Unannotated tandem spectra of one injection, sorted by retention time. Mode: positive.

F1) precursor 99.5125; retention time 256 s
56.0499|100, 56.9652|64, 57.0450|100, 57.9353|70, 82.0660|53

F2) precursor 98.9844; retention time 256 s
56.0498|5, 57.0450|8, 57.0882|4, 72.0447|4, 72.9374|5,
82.0660|3, 98.9844|100

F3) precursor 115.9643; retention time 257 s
57.9350|16, 70.0654|100, 74.9379|22, 92.9482|10

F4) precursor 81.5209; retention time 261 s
54.0174|3, 56.9650|100, 79.0545|8

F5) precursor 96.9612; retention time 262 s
55.9347|100

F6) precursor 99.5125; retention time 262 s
56.0498|100, 57.0451|93, 57.9352|56, 58.0293|53

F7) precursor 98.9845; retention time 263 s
56.0499|8, 57.0451|8, 72.9375|6, 98.9844|100

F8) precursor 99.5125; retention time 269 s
54.0345|57, 56.0498|81, 57.0451|100, 72.0226|47, 72.0446|70

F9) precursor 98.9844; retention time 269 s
56.0499|9, 57.0451|11, 58.0290|4, 72.9376|7, 73.9767|3,
98.9844|100

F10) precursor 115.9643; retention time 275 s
57.9352|14, 70.0654|100, 74.9377|19, 92.9480|6

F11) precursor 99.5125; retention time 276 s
56.0499|100, 57.0451|87, 58.0292|51

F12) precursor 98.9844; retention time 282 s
53.9520|5, 56.0498|11, 57.0450|10, 72.9372|5, 90.9486|4,
96.8871|4, 98.9843|100

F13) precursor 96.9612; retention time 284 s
55.9347|100, 83.9380|5

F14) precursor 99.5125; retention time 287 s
56.0499|88, 57.0451|100, 58.0291|50, 72.0448|41

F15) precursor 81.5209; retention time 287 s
56.9651|100, 79.0271|3, 79.0546|7

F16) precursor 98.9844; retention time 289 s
56.0498|10, 57.0450|8, 57.9353|4, 58.0290|5, 72.9372|7,
90.9480|5, 98.9844|100

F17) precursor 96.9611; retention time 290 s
55.9346|100, 56.0498|6

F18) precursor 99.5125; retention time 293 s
54.0341|26, 56.0499|100, 57.0450|59, 79.0597|27

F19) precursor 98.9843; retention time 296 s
54.0341|4, 56.0498|8, 57.0450|10, 71.0608|5, 72.9373|7,
87.0038|4, 98.9842|100

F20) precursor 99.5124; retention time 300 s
56.0499|93, 56.9652|54, 57.0450|100

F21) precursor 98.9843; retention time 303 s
51.9004|4, 56.0498|9, 57.0450|11, 64.0487|4, 69.0583|4,
72.0447|6, 72.9375|9, 98.9844|100

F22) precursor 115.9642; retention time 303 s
57.9349|14, 70.0653|100, 74.9378|17, 92.9481|6, 98.8998|3,
115.9645|3

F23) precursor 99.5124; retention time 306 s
54.0341|43, 56.0498|100, 57.0449|95

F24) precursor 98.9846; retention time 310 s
56.0499|13, 57.0451|17, 58.0296|5, 71.0612|6, 72.0448|5,
82.0657|7, 98.9845|100

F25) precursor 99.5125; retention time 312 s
56.0498|93, 57.0451|100, 58.0290|51, 72.0450|57

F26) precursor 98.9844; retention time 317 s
56.0498|17, 57.0452|17, 58.0291|6, 67.0421|5, 72.0448|6,
72.9377|6, 98.9845|100

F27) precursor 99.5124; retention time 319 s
56.0498|100, 56.9650|38, 57.0450|61, 57.9351|42, 72.0447|47

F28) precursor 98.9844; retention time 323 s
54.0341|8, 56.0497|14, 57.0450|13, 58.0290|6, 71.0604|6,
72.0446|7, 72.9374|7, 98.9844|100

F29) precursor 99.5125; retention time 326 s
52.9466|31, 55.0180|36, 56.0499|77, 57.0449|100, 58.0289|34,
70.8914|25, 72.0449|40, 82.0654|54

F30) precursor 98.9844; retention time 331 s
56.0498|17, 57.0450|15, 72.0450|6, 72.9372|11, 98.9843|100

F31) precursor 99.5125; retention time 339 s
53.0391|31, 56.0498|92, 57.0451|100, 58.0290|41

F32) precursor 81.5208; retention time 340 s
56.9650|100, 58.9259|3, 79.0547|4

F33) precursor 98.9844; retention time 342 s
56.0499|16, 57.0451|12, 58.0293|8, 72.0448|7, 98.9843|100

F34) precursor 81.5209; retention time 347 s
56.9651|100, 68.0139|3, 70.9870|3, 79.0545|6

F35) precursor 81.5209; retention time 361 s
56.9651|100, 58.5051|5, 59.4142|4, 62.6649|3, 67.5103|24,
76.5155|9, 79.0544|6

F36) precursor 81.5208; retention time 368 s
56.9650|100, 58.5048|6, 63.5587|3, 67.5101|21, 74.5180|4,
76.5155|5, 79.0546|7

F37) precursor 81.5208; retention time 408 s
56.9650|100, 73.5762|3, 76.5154|12, 79.0543|4

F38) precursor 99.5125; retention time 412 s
54.0340|27, 56.0498|100, 56.9651|40, 57.0451|80, 58.0290|32,
72.0446|29

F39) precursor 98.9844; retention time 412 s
56.0498|14, 57.0450|15, 58.0290|11, 58.9625|5, 74.0618|5,
98.9844|100

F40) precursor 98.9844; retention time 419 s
56.0498|18, 57.0449|11, 58.0290|9, 60.9533|5, 72.0446|7,
82.0656|5, 98.9844|100

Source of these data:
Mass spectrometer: Orbitrap Fusion Lumos
Preparation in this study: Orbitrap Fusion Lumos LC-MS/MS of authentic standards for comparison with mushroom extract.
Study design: Aryl hydrocarbon receptor modulators were sought in white button mushrooms.
Run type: standard
Material: 2-aminobenzothiazole
Title: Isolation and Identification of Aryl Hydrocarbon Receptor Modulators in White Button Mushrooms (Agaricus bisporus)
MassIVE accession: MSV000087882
